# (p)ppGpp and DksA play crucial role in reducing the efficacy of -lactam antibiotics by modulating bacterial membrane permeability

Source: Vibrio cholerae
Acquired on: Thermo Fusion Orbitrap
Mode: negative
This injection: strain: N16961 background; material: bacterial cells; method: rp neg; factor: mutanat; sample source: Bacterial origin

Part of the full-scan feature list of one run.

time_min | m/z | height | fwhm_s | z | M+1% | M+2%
1.91 | 367.9066 | 4.6e3 | 14 | - | - | -
1.91 | 214.9285 | 4.1e3 | 9 | - | - | -
1.91 | 172.8302 | 4.0e3 | 18 | - | - | -
1.94 | 554.1235 | 2.6e4 | 12 | 1 | 26 | -
1.94 | 375.8781 | 1.3e4 | 48 | - | - | -
1.94 | 260.9165 | 1.1e4 | 71 | - | - | -
1.94 | 275.9187 | 1.0e4 | 67 | - | - | -
1.94 | 323.9004 | 1.0e4 | 42 | - | - | -
1.94 | 147.9628 | 5.9e3 | 39 | - | - | -
1.94 | 190.8883 | 4.0e3 | 48 | - | - | -
1.97 | 224.9214 | 2.2e4 | 67 | - | - | -
1.97 | 241.8992 | 1.4e4 | 50 | - | - | -
1.97 | 236.9266 | 1.3e4 | 71 | - | - | -
1.97 | 328.9039 | 9.9e3 | 58 | - | - | -
1.97 | 240.9028 | 6.7e3 | 67 | - | - | -
1.97 | 439.8886 | 6.3e3 | 39 | - | - | -
1.97 | 492.8057 | 6.1e3 | 34 | - | - | -
1.97 | 228.9047 | 6.0e3 | 34 | - | - | -
1.97 | 289.8857 | 5.8e3 | 41 | - | - | -
1.97 | 324.8589 | 4.1e3 | 21 | - | - | -
1.97 | 244.9856 | 3.2e3 | 50 | - | - | -
2.00 | 180.9732 | 3.3e4 | 67 | - | - | -
2.00 | 248.9606 | 2.1e4 | 42 | - | - | -
2.00 | 307.8907 | 1.5e4 | 44 | - | - | -
2.00 | 146.9613 | 9.0e3 | 53 | - | - | -
2.00 | 398.0484 | 8.9e3 | 11 | - | - | -
2.00 | 275.9063 | 8.0e3 | 39 | - | - | -
2.00 | 184.9159 | 7.4e3 | 67 | - | - | -
2.00 | 662.1024 | 6.5e3 | 18 | - | - | -
2.00 | 421.8837 | 5.2e3 | 37 | - | - | -
2.00 | 378.9186 | 4.7e3 | 37 | - | - | -
2.00 | 365.8493 | 4.1e3 | 27 | - | - | -
2.00 | 231.9435 | 3.8e3 | 9 | - | - | -
2.00 | 556.8164 | 3.6e3 | 14 | - | - | -
2.03 | 236.9296 | 2.4e4 | 71 | - | - | -
2.03 | 191.9462 | 2.2e4 | 60 | - | - | -
2.03 | 242.9437 | 2.2e4 | 67 | - | - | -
2.03 | 215.1038 | 1.6e4 | 14 | - | - | -
2.03 | 420.8413 | 1.6e4 | 48 | - | - | -
2.03 | 353.8962 | 1.4e4 | 50 | - | - | -
2.03 | 256.8933 | 1.1e4 | 50 | - | - | -
2.03 | 123.9463 | 1.1e4 | 50 | - | - | -
2.03 | 173.9261 | 1.1e4 | 41 | - | - | -
2.03 | 136.8630 | 1.1e4 | 19 | - | - | -
2.03 | 316.9481 | 1.0e4 | 42 | - | - | -
2.03 | 152.9784 | 9.0e3 | 53 | - | - | -
2.03 | 195.9679 | 8.6e3 | 58 | - | - | -
2.03 | 394.8910 | 6.8e3 | 37 | - | - | -
2.03 | 361.8725 | 5.6e3 | 48 | - | - | -
2.03 | 265.9508 | 5.2e3 | 39 | - | - | -
2.03 | 197.8522 | 4.5e3 | 16 | - | - | -
2.03 | 411.8814 | 4.4e3 | 11 | - | - | -
2.03 | 173.1182 | 4.3e3 | 46 | - | - | -
2.03 | 171.1026 | 4.2e3 | 19 | - | - | -
2.03 | 370.8863 | 4.2e3 | 11 | - | - | -
2.03 | 343.8938 | 4.2e3 | 11 | - | - | -
2.03 | 511.7926 | 4.0e3 | 16 | - | - | -
2.03 | 106.9435 | 4.0e3 | 12 | - | - | -
2.03 | 191.9316 | 3.6e3 | 35 | - | - | -
2.03 | 330.8995 | 3.3e3 | 11 | - | - | -
2.03 | 158.8930 | 3.1e3 | 18 | - | - | -
2.06 | 267.9995 | 2.1e4 | 7 | - | - | -
2.06 | 228.9603 | 1.7e4 | 44 | - | - | -
2.06 | 258.9162 | 1.6e4 | 51 | - | - | -
2.06 | 314.0049 | 1.5e4 | 7 | - | - | -
2.06 | 198.9364 | 1.1e4 | 73 | - | - | -
2.06 | 226.9661 | 9.7e3 | 55 | - | - | -
2.06 | 91.2349 | 7.9e3 | 23 | - | - | -
2.06 | 90.9936 | 7.4e3 | 11 | - | - | -
2.06 | 90.7729 | 7.4e3 | 21 | - | - | -
2.06 | 375.8437 | 6.8e3 | 41 | - | - | -
2.06 | 238.9318 | 6.8e3 | 14 | - | - | -
2.06 | 295.9055 | 5.2e3 | 11 | - | - | -
2.06 | 228.0068 | 5.0e3 | 7 | - | - | -
2.06 | 94.9947 | 3.7e3 | 11 | - | - | -
2.06 | 617.2252 | 3.1e3 | 32 | - | - | -
2.09 | 309.0131 | 6.1e3 | 7 | - | - | -
2.09 | 275.0887 | 5.8e3 | 14 | - | - | -
2.09 | 209.0043 | 3.3e3 | 34 | - | - | -
2.12 | 373.2094 | 5.9e3 | 12 | - | - | -
2.15 | 232.9885 | 3.2e4 | 12 | - | - | -
2.15 | 329.9294 | 2.7e4 | 12 | - | - | -
2.15 | 223.9790 | 1.9e4 | 12 | - | - | -
2.15 | 314.9868 | 1.9e4 | 9 | - | - | -
2.15 | 117.0329 | 1.7e4 | 7 | - | - | -
2.15 | 265.9189 | 1.2e4 | 11 | - | - | -
2.15 | 328.9144 | 8.2e3 | 11 | - | - | -
2.15 | 204.0336 | 7.4e3 | 14 | - | - | -
2.15 | 286.9321 | 6.8e3 | 12 | - | - | -
2.15 | 270.9003 | 6.0e3 | 9 | - | - | -
2.15 | 422.0877 | 3.8e3 | 16 | - | - | -
2.18 | 235.9189 | 3.2e4 | 9 | - | - | -
2.18 | 251.9131 | 3.1e4 | 12 | - | - | -
2.18 | 310.9474 | 2.4e4 | 9 | - | - | -
2.18 | 285.9623 | 2.4e4 | 7 | - | - | -
2.18 | 245.8784 | 2.3e4 | 9 | - | - | -
2.18 | 199.9419 | 2.2e4 | 9 | - | - | -
2.18 | 318.9986 | 2.1e4 | 9 | - | - | -
2.18 | 290.9658 | 2.1e4 | 9 | - | - | -
2.18 | 236.9688 | 2.1e4 | 9 | - | - | -
2.18 | 345.9163 | 2.0e4 | 9 | - | - | -
2.18 | 323.9343 | 2.0e4 | 7 | - | - | -
2.18 | 372.9353 | 1.9e4 | 9 | - | - | -
2.18 | 272.9931 | 1.9e4 | 9 | - | - | -
2.18 | 391.0198 | 1.7e4 | 7 | - | - | -
2.18 | 419.0186 | 1.6e4 | 9 | - | - | -
2.18 | 294.9750 | 1.6e4 | 9 | - | - | -
2.18 | 236.9783 | 1.6e4 | 9 | - | - | -
2.18 | 117.3561 | 1.6e4 | 9 | - | - | -
2.18 | 312.9478 | 1.3e4 | 9 | - | - | -
2.18 | 282.9709 | 1.3e4 | 12 | - | - | -
2.18 | 283.8522 | 1.3e4 | 9 | - | - | -
2.18 | 214.9963 | 1.3e4 | 9 | - | - | -
2.18 | 363.9877 | 1.1e4 | 9 | - | - | -
2.18 | 237.9157 | 1.1e4 | 9 | - | - | -
2.18 | 408.9924 | 1.0e4 | 7 | - | - | -
2.18 | 203.0864 | 9.5e3 | 9 | - | - | -
2.18 | 235.0461 | 9.4e3 | 7 | - | - | -
2.18 | 180.0149 | 9.3e3 | 9 | - | - | -
2.18 | 220.9400 | 9.1e3 | 11 | - | - | -
2.18 | 208.9125 | 9.0e3 | 11 | - | - | -
2.18 | 441.0005 | 8.2e3 | 7 | - | - | -
2.18 | 336.9712 | 8.2e3 | 9 | - | - | -
2.18 | 374.8752 | 8.1e3 | 9 | - | - | -
2.18 | 404.8853 | 7.4e3 | 9 | - | - | -
2.18 | 335.9880 | 7.3e3 | 12 | - | - | -
2.18 | 378.9353 | 7.2e3 | 7 | - | - | -
2.18 | 452.9564 | 7.2e3 | 7 | - | - | -
2.18 | 294.9840 | 6.8e3 | 7 | - | - | -
2.18 | 144.0301 | 6.8e3 | 16 | - | - | -
2.18 | 347.9133 | 6.0e3 | 9 | - | - | -
2.18 | 385.9697 | 5.8e3 | 9 | - | - | -
2.18 | 351.9506 | 5.5e3 | 9 | - | - | -
2.18 | 215.0174 | 4.4e3 | 9 | - | - | -
2.18 | 236.9189 | 3.7e3 | 9 | - | - | -
2.18 | 507.9065 | 3.5e3 | 7 | - | - | -
2.18 | 308.9568 | 3.0e3 | 9 | - | - | -
2.21 | 204.9934 | 2.9e4 | 12 | - | - | -
2.21 | 278.9321 | 2.9e4 | 12 | - | - | -
2.21 | 206.9153 | 2.8e4 | 12 | - | - | -
2.21 | 256.9373 | 2.5e4 | 11 | - | - | -
2.21 | 342.0057 | 2.4e4 | 9 | - | - | -
2.21 | 176.9750 | 2.1e4 | 12 | - | - | -
2.21 | 117.0310 | 2.0e4 | 7 | - | - | -
2.21 | 275.8657 | 1.9e4 | 9 | - | - | -
2.21 | 239.8890 | 1.5e4 | 9 | - | - | -
2.21 | 116.6834 | 1.5e4 | 7 | - | - | -
2.21 | 268.9033 | 1.4e4 | 9 | - | - | -
2.21 | 233.9344 | 1.2e4 | 9 | - | - | -
2.21 | 420.9948 | 1.1e4 | 7 | - | - | -
2.21 | 376.9743 | 9.0e3 | 9 | - | - | -
2.21 | 534.9260 | 8.6e3 | 9 | - | - | -
2.21 | 267.8984 | 8.2e3 | 7 | - | - | -
2.21 | 217.9520 | 7.9e3 | 9 | - | - | -
2.21 | 517.9358 | 7.2e3 | 9 | - | - | -
2.21 | 325.0158 | 6.6e3 | 7 | - | - | -
2.21 | 224.9521 | 6.2e3 | 7 | - | - | -
2.21 | 189.9570 | 4.5e3 | 9 | - | - | -
2.21 | 368.9064 | 3.3e3 | 7 | - | - | -
2.23 | 301.8956 | 2.0e4 | 11 | - | - | -
2.23 | 196.9599 | 1.4e4 | 12 | - | - | -
2.23 | 284.9317 | 1.2e4 | 11 | - | - | -
2.23 | 253.9101 | 1.2e4 | 12 | - | - | -
2.23 | 151.0260 | 1.1e4 | 9 | - | - | -
2.23 | 298.9306 | 9.2e3 | 11 | - | - | -
2.23 | 172.9542 | 8.9e3 | 9 | - | - | -
2.23 | 378.8694 | 7.3e3 | 12 | - | - | -
2.23 | 208.9157 | 6.7e3 | 9 | - | - | -
2.23 | 379.9528 | 6.5e3 | 9 | - | - | -
2.23 | 222.9627 | 5.8e3 | 7 | - | - | -
2.23 | 252.9819 | 5.3e3 | 9 | - | - | -
2.23 | 252.9943 | 5.1e3 | 12 | - | - | -
2.23 | 264.9474 | 4.4e3 | 11 | - | - | -
2.23 | 325.9353 | 4.3e3 | 11 | - | - | -
2.23 | 576.1061 | 3.4e3 | 7 | - | - | -
2.26 | 274.9764 | 1.7e4 | 14 | - | - | -
2.26 | 282.8413 | 1.6e4 | 9 | - | - | -
2.26 | 224.8270 | 1.5e4 | 11 | - | - | -
2.26 | 268.9594 | 1.4e4 | 11 | - | - | -
2.26 | 284.8384 | 1.2e4 | 9 | - | - | -
2.26 | 397.9169 | 1.1e4 | 12 | - | - | -
2.26 | 379.9118 | 8.7e3 | 7 | - | - | -
2.26 | 291.9666 | 7.6e3 | 11 | - | - | -
2.26 | 346.9195 | 6.6e3 | 11 | - | - | -
2.26 | 308.0990 | 5.7e3 | 9 | - | - | -
2.29 | 119.9468 | 3.0e4 | 5 | - | - | -
2.29 | 216.8804 | 1.5e4 | 42 | - | - | -
2.29 | 346.0560 | 1.4e4 | 23 | - | - | -
2.29 | 191.8551 | 1.1e4 | 12 | - | - | -
2.29 | 269.8452 | 8.9e3 | 124 | - | - | -
2.29 | 159.8785 | 6.2e3 | 175 | - | - | -
2.29 | 158.0458 | 3.3e3 | 12 | - | - | -
2.29 | 181.9472 | 3.1e3 | 14 | - | - | -
2.29 | 140.0351 | 2.6e3 | 12 | - | - | -
2.29 | 320.0851 | 2.4e3 | 9 | - | - | -
2.32 | 245.8949 | 2.3e4 | 16 | - | - | -
2.32 | 148.9187 | 1.2e4 | 122 | - | - | -
2.32 | 163.8468 | 1.1e4 | 46 | - | - | -
2.32 | 256.8934 | 1.1e4 | 99 | - | - | -
2.32 | 261.8511 | 1.0e4 | 39 | - | - | -
2.32 | 213.8732 | 7.4e3 | 74 | - | - | -
2.32 | 186.8976 | 7.3e3 | 62 | - | - | -
2.32 | 169.8336 | 7.3e3 | 32 | - | - | -
2.32 | 194.8556 | 5.0e3 | 23 | - | - | -
2.32 | 369.8441 | 4.9e3 | 35 | - | - | -
2.32 | 133.0140 | 3.6e3 | 21 | - | - | -
2.32 | 446.9058 | 2.8e3 | 14 | - | - | -
2.35 | 197.9024 | 2.7e4 | 97 | - | - | -
2.35 | 209.8338 | 2.3e4 | 50 | - | - | -
2.35 | 179.9362 | 2.2e4 | 101 | - | - | -
2.35 | 135.9019 | 1.9e4 | 127 | - | - | -
2.35 | 127.8701 | 1.6e4 | 34 | - | - | -
2.35 | 218.0670 | 1.5e4 | 12 | - | - | -
2.35 | 242.8876 | 1.2e4 | 64 | - | - | -
2.35 | 208.9345 | 8.0e3 | 55 | - | - | -
2.35 | 173.5506 | 6.4e3 | 14 | - | - | -
2.35 | 375.8437 | 5.2e3 | 108 | - | - | -
2.35 | 146.9311 | 5.2e3 | 157 | - | - | -
2.35 | 136.8944 | 5.0e3 | 28 | - | - | -
2.35 | 282.8802 | 4.3e3 | 18 | - | - | -
2.38 | 91.0139 | 1.3e4 | 28 | - | - | -
2.38 | 195.9680 | 1.0e4 | 83 | - | - | -
2.38 | 119.9074 | 8.8e3 | 115 | - | - | -
2.38 | 228.9048 | 6.7e3 | 44 | - | - | -
2.38 | 196.9437 | 6.4e3 | 14 | - | - | -
2.38 | 533.1740 | 5.2e3 | 18 | - | - | -
2.38 | 232.9351 | 5.2e3 | 180 | - | - | -
2.38 | 182.9193 | 4.5e3 | 94 | - | - | -
2.38 | 556.8163 | 4.1e3 | 14 | - | - | -
2.38 | 199.8869 | 4.1e3 | 39 | - | - | -
2.38 | 301.9196 | 4.1e3 | 16 | - | - | -
2.38 | 163.9134 | 4.0e3 | 12 | - | - | -
2.41 | 248.0542 | 2.9e4 | 11 | - | - | -
2.41 | 180.0666 | 1.9e4 | 12 | - | - | -
2.41 | 207.9187 | 1.6e4 | 331 | - | - | -
2.41 | 161.8498 | 1.4e4 | 32 | - | - | -
2.41 | 307.8562 | 1.3e4 | 99 | - | - | -
2.41 | 356.8308 | 9.3e3 | 27 | - | - | -
2.41 | 91.2349 | 7.8e3 | 27 | - | - | -
2.41 | 316.0416 | 7.6e3 | 9 | - | - | -
2.41 | 122.8940 | 7.4e3 | 96 | - | - | -
2.41 | 324.9892 | 7.0e3 | 7 | - | - | -
2.41 | 134.9878 | 5.3e3 | 83 | - | - | -
2.41 | 115.0147 | 4.5e3 | 62 | - | - | -
2.41 | 324.9428 | 4.4e3 | 42 | - | - | -
2.41 | 159.8867 | 4.4e3 | 16 | - | - | -
2.41 | 223.9020 | 4.2e3 | 104 | - | - | -
2.41 | 437.8315 | 3.7e3 | 18 | - | - | -
2.41 | 322.8868 | 3.2e3 | 16 | - | - | -
2.41 | 143.8836 | 3.1e3 | 9 | - | - | -
2.41 | 366.8699 | 3.0e3 | 21 | - | - | -
2.41 | 628.0566 | 2.9e3 | 21 | - | - | -
2.41 | 233.9356 | 2.8e3 | 9 | - | - | -
2.41 | 185.1183 | 2.7e3 | 16 | - | - | -
2.44 | 187.8736 | 1.4e4 | 90 | - | - | -
2.44 | 197.8898 | 1.2e4 | 159 | - | - | -
2.44 | 103.9200 | 9.6e3 | 131 | - | - | -
2.44 | 424.8183 | 7.9e3 | 92 | - | - | -
2.44 | 203.8444 | 6.6e3 | 50 | - | - | -
2.44 | 241.8922 | 6.4e3 | 48 | - | - | -
2.44 | 145.9416 | 6.3e3 | 46 | - | - | -
2.44 | 229.9373 | 5.9e3 | 213 | - | - | -
2.44 | 163.9287 | 5.2e3 | 301 | - | - | -
2.44 | 214.8926 | 5.1e3 | 78 | - | - | -
2.44 | 172.9578 | 3.5e3 | 16 | - | - | -
2.44 | 130.9440 | 2.9e3 | 18 | - | - | -
2.44 | 174.0019 | 2.5e3 | 16 | - | - | -
2.47 | 224.9214 | 1.9e4 | 92 | - | - | -
2.47 | 279.0391 | 1.9e4 | 12 | - | - | -
2.47 | 90.9926 | 1.4e4 | 51 | - | - | -
2.47 | 275.0100 | 1.3e4 | 9 | - | - | -
2.47 | 260.9165 | 1.1e4 | 127 | - | - | -
2.47 | 229.0355 | 1.0e4 | 16 | - | - | -
2.47 | 136.9096 | 7.3e3 | 37 | - | - | -
2.47 | 281.0362 | 6.8e3 | 12 | - | - | -
2.47 | 141.0556 | 4.7e3 | 46 | - | - | -
2.47 | 177.0404 | 4.0e3 | 14 | - | - | -
2.47 | 257.9188 | 3.9e3 | 11 | - | - | -
2.47 | 159.8600 | 3.5e3 | 27 | - | - | -
2.47 | 250.1450 | 2.7e3 | 19 | - | - | -
2.47 | 91.0543 | 2.3e3 | 21 | - | - | -
2.50 | 303.9137 | 3.1e4 | 103 | - | - | -
2.50 | 194.9243 | 1.4e4 | 177 | - | - | -
2.50 | 231.8714 | 1.0e4 | 129 | - | - | -
2.50 | 219.8627 | 1.0e4 | 28 | - | - | -
2.50 | 209.9190 | 9.7e3 | 35 | - | - | -
2.50 | 309.8565 | 8.0e3 | 78 | - | - | -
2.50 | 311.0500 | 7.0e3 | 12 | - | - | -
2.50 | 137.8989 | 6.2e3 | 111 | - | - | -
2.50 | 190.8883 | 4.2e3 | 16 | - | - | -
2.50 | 213.8831 | 3.5e3 | 32 | - | - | -
2.50 | 129.8671 | 3.5e3 | 21 | - | - | -
2.50 | 186.9340 | 3.4e3 | 16 | - | - | -
2.50 | 304.8696 | 3.2e3 | 27 | - | - | -
2.50 | 195.9070 | 2.9e3 | 16 | - | - | -
2.50 | 261.8924 | 2.8e3 | 19 | - | - | -
2.53 | 292.9090 | 9.2e3 | 124 | - | - | -
2.53 | 320.8644 | 7.4e3 | 34 | - | - | -
2.53 | 219.9312 | 6.1e3 | 34 | - | - | -
2.53 | 220.8453 | 4.9e3 | 104 | - | - | -
2.53 | 387.9851 | 4.7e3 | 11 | - | - | -
2.53 | 232.9446 | 4.4e3 | 12 | - | - | -
2.53 | 183.9131 | 4.1e3 | 78 | - | - | -
2.53 | 309.8703 | 2.8e3 | 19 | - | - | -
2.56 | 257.9138 | 2.9e4 | 124 | - | - | -
2.56 | 127.0399 | 1.2e4 | 16 | - | - | -
2.56 | 163.8973 | 1.1e4 | 99 | - | - | -
2.56 | 88.9879 | 1.0e4 | 60 | - | - | -
2.56 | 275.9188 | 9.1e3 | 99 | - | - | -
2.56 | 171.0298 | 8.4e3 | 16 | - | - | -
2.56 | 179.9811 | 5.1e3 | 27 | - | - | -
2.56 | 165.8943 | 4.8e3 | 41 | - | - | -
2.56 | 190.0180 | 3.9e3 | 11 | - | - | -
2.56 | 501.9124 | 3.8e3 | 27 | - | - | -
2.59 | 233.9309 | 3.2e4 | 127 | - | - | -
2.59 | 420.8414 | 1.1e4 | 117 | - | - | -
2.59 | 189.8706 | 1.1e4 | 32 | - | - | -
2.59 | 189.9315 | 9.6e3 | 133 | - | - | -
2.59 | 164.9474 | 9.3e3 | 101 | - | - | -
2.59 | 488.8289 | 6.7e3 | 25 | - | - | -
2.59 | 283.9134 | 5.7e3 | 87 | - | - | -
2.59 | 117.9357 | 5.2e3 | 50 | - | - | -
2.59 | 286.9084 | 5.1e3 | 101 | - | - | -
2.59 | 263.9556 | 5.0e3 | 30 | - | - | -
2.59 | 171.1026 | 4.3e3 | 90 | - | - | -
2.59 | 165.8439 | 4.2e3 | 27 | - | - | -
2.59 | 199.0976 | 4.2e3 | 83 | - | - | -
2.59 | 135.0309 | 3.8e3 | 27 | - | - | -
2.59 | 330.8994 | 3.6e3 | 12 | - | - | -
2.59 | 391.8880 | 3.5e3 | 30 | - | - | -
2.59 | 278.8534 | 3.3e3 | 16 | - | - | -
2.59 | 218.8764 | 2.7e3 | 11 | - | - | -
2.62 | 229.8743 | 2.8e4 | 127 | - | - | -
2.62 | 125.8730 | 2.6e4 | 46 | - | - | -
2.62 | 275.8799 | 2.5e4 | 154 | - | - | -
2.62 | 227.8944 | 2.0e4 | 120 | - | - | -
2.62 | 114.9339 | 2.0e4 | 115 | - | - | -
2.62 | 150.9828 | 1.7e4 | 202 | - | - | -
2.62 | 134.8660 | 1.7e4 | 131 | - | - | -
2.62 | 236.9266 | 1.1e4 | 90 | - | - | -
2.62 | 320.9039 | 8.1e3 | 101 | - | - | -
2.62 | 439.8886 | 8.1e3 | 46 | - | - | -
2.62 | 325.9012 | 7.9e3 | 96 | - | - | -
2.62 | 302.8989 | 7.4e3 | 97 | - | - | -
2.62 | 234.8558 | 7.0e3 | 27 | - | - | -
2.62 | 295.9055 | 6.4e3 | 46 | - | - | -
2.62 | 123.0279 | 6.4e3 | 60 | - | - | -
2.62 | 157.8629 | 5.1e3 | 46 | - | - | -
2.62 | 262.9119 | 4.9e3 | 57 | - | - | -
2.62 | 211.9145 | 4.3e3 | 46 | - | - | -
2.62 | 247.8925 | 4.0e3 | 37 | - | - | -
2.62 | 387.8759 | 3.9e3 | 12 | - | - | -
2.62 | 153.8999 | 3.8e3 | 39 | - | - | -
2.62 | 313.9379 | 3.7e3 | 19 | - | - | -
2.62 | 414.7895 | 3.2e3 | 57 | - | - | -
2.62 | 181.9472 | 2.4e3 | 11 | - | - | -
2.65 | 352.8538 | 2.7e4 | 94 | - | - | -
2.65 | 142.9960 | 9.6e3 | 103 | - | - | -
2.65 | 261.0284 | 5.3e3 | 11 | - | - | -
2.65 | 126.8808 | 4.9e3 | 255 | - | - | -
2.65 | 342.8251 | 4.9e3 | 67 | - | - | -
2.65 | 316.8747 | 3.9e3 | 28 | - | - | -
2.65 | 248.8872 | 3.1e3 | 41 | - | - | -
2.65 | 188.9419 | 2.5e3 | 11 | - | - | -
2.68 | 164.9569 | 1.3e4 | 131 | - | - | -
2.68 | 173.9261 | 1.1e4 | 140 | - | - | -
2.68 | 416.8469 | 8.0e3 | 103 | - | - | -
2.68 | 196.9437 | 7.3e3 | 12 | - | - | -
2.68 | 240.9028 | 6.0e3 | 51 | - | - | -
2.68 | 404.1314 | 3.4e3 | 16 | - | - | -
2.71 | 236.9296 | 2.3e4 | 126 | - | - | -
2.71 | 228.9603 | 2.2e4 | 218 | - | - | -
2.71 | 91.0140 | 1.8e4 | 58 | - | - | -
2.71 | 276.0177 | 9.1e3 | 7 | - | - | -
2.71 | 389.0030 | 7.8e3 | 7 | - | - | -
2.71 | 361.8724 | 5.4e3 | 124 | - | - | -
2.71 | 209.9354 | 4.4e3 | 80 | - | - | -
2.71 | 350.8584 | 4.2e3 | 83 | - | - | -
2.71 | 190.8883 | 4.0e3 | 27 | - | - | -
2.71 | 255.9220 | 3.9e3 | 14 | - | - | -
2.71 | 511.7927 | 3.8e3 | 27 | - | - | -
2.71 | 170.9442 | 3.7e3 | 37 | - | - | -
2.71 | 133.0141 | 2.9e3 | 11 | - | - | -
2.74 | 275.0100 | 1.9e4 | 9 | - | - | -
2.74 | 321.0154 | 1.2e4 | 7 | - | - | -
2.74 | 277.8769 | 9.3e3 | 83 | - | - | -
2.74 | 168.9489 | 5.3e3 | 147 | - | - | -
2.74 | 128.8779 | 4.2e3 | 30 | - | - | -
2.74 | 182.9000 | 4.0e3 | 34 | - | - | -
2.74 | 176.9602 | 3.0e3 | 32 | - | - | -
2.77 | 229.0831 | 8.6e3 | 14 | - | - | -
2.77 | 324.8591 | 2.4e3 | 11 | - | - | -
2.80 | 203.0496 | 7.7e3 | 7 | - | - | -
2.80 | 162.8933 | 6.4e3 | 193 | - | - | -
2.80 | 320.0924 | 4.4e3 | 11 | - | - | -
2.80 | 94.9948 | 4.4e3 | 35 | - | - | -
2.80 | 212.8846 | 3.2e3 | 23 | - | - | -
2.82 | 297.0859 | 1.2e4 | 11 | - | - | -
2.82 | 584.1043 | 7.0e3 | 27 | 2 | 58 | -
2.82 | 160.8926 | 5.2e3 | 145 | - | - | -
